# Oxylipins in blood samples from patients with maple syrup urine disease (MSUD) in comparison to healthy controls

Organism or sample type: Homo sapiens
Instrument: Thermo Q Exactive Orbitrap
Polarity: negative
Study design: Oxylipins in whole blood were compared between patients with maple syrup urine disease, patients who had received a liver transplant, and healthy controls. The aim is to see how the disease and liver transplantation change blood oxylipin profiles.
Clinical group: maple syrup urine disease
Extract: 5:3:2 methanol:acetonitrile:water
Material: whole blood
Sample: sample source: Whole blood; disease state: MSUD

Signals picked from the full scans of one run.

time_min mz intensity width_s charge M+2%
1.62 202.083 6.3e4 5 - -
1.62 227.104 9.3e4 40 - -
1.62 520.234 7.0e4 2 - -
1.62 204.966 6.4e4 8 - -
1.62 241.109 6.0e4 6 - -
1.64 112.050 1.4e5 32 - -
1.64 117.045 9.5e4 27 - -
1.64 165.085 8.8e4 42 - -
1.64 140.034 6.4e4 5 - -
1.64 204.077 1.0e5 28 - -
1.65 149.071 5.3e5 63 - -
1.65 180.113 7.3e4 39 - -
1.65 229.119 6.8e4 4 - -
1.65 172.051 6.6e4 12 - -
1.65 126.074 6.6e4 15 - -
1.65 478.187 2.5e5 6 - -
1.65 209.093 9.5e4 44 - -
1.65 223.083 6.0e4 5 - -
1.67 211.001 6.3e4 2 - -
1.68 226.119 8.2e4 32 - -
1.68 185.117 6.6e4 7 - -
1.68 136.892 8.5e4 6 - -
1.68 286.970 6.2e4 4 - -
1.69 202.108 4.7e5 6 - -
1.69 560.159 7.6e4 3 - -
1.69 184.108 7.3e4 29 - -
1.69 171.113 6.4e4 2 - -
1.69 227.093 5.6e4 4 - -
1.69 183.897 7.8e4 41 - -
1.69 232.084 6.3e4 4 - -
1.69 147.957 5.8e4 3 - -
1.69 535.216 5.5e4 4 - -
1.70 518.218 5.0e5 6 1 -
1.70 168.077 4.1e5 63 - -
1.70 236.104 3.2e5 30 - -
1.70 143.081 2.5e5 62 - -
1.70 430.166 1.5e5 14 - -
1.70 216.089 1.4e5 26 - -
1.70 570.261 1.1e5 3 - -
1.70 263.115 8.7e4 25 - -
1.70 173.056 8.6e4 24 - -
1.70 264.966 8.4e4 4 - -
1.70 112.998 8.2e4 12 - -
1.70 228.089 8.0e4 19 - -
1.70 203.001 7.9e4 3 - -
1.70 135.029 7.4e4 13 - -
1.70 233.078 7.2e4 5 - -
1.70 126.018 6.8e4 18 - -
1.70 165.066 5.0e5 62 - -
1.70 141.066 4.7e5 62 - -
1.70 196.108 2.3e5 58 - -
1.70 129.065 2.2e5 39 - -
1.70 138.030 1.9e5 23 - -
1.70 150.030 1.7e5 26 - -
1.70 207.088 1.6e5 28 - -
1.70 193.109 1.2e5 53 - -
1.70 167.056 1.0e5 26 - -
1.70 476.171 7.4e4 3 - -
1.70 361.874 7.2e4 8 - -
1.70 115.014 6.9e4 13 - -
1.70 246.100 6.9e4 11 - -
1.70 407.895 6.9e4 2 - -
1.71 170.056 9.8e4 26 - -
1.72 506.218 9.0e4 9 - -
1.72 371.002 7.1e4 3 - -
1.72 132.019 6.0e4 3 - -
1.72 170.093 2.0e5 58 - -
1.72 212.104 1.7e5 30 - -
1.72 206.082 1.4e5 5 - -
1.72 208.072 9.3e4 26 - -
1.72 260.115 8.7e4 25 - -
1.72 124.058 7.6e4 13 - -
1.73 182.093 4.2e5 62 - -
1.73 206.093 3.7e5 28 - -
1.73 222.088 2.7e5 28 - -
1.73 219.088 1.5e5 26 - -
1.73 192.113 1.5e5 59 - -
1.73 135.030 1.0e5 12 - -
1.73 194.056 9.1e4 19 - -
1.73 153.029 8.8e4 21 - -
1.73 142.040 8.6e4 29 - -
1.73 214.083 8.3e4 24 - -
1.73 223.083 8.2e4 9 - -
1.73 264.967 7.9e4 12 - -
1.73 266.115 6.3e4 3 - -
1.73 183.077 4.9e5 62 - -
1.73 180.077 3.6e5 28 - -
1.73 224.104 2.2e5 26 - -
1.73 179.093 1.4e5 31 - -
1.73 167.045 1.1e5 25 - -
1.73 246.886 6.0e4 8 - -
1.73 162.030 5.6e4 5 - -
1.74 111.055 3.1e5 62 - -
1.74 151.061 1.9e5 27 - -
1.74 237.099 1.7e5 25 - -
1.74 190.073 1.4e5 24 - -
1.74 107.037 1.1e5 29 - -
1.74 135.019 8.9e4 24 - -
1.74 137.054 8.2e4 24 - -
1.74 115.029 6.9e4 14 - -
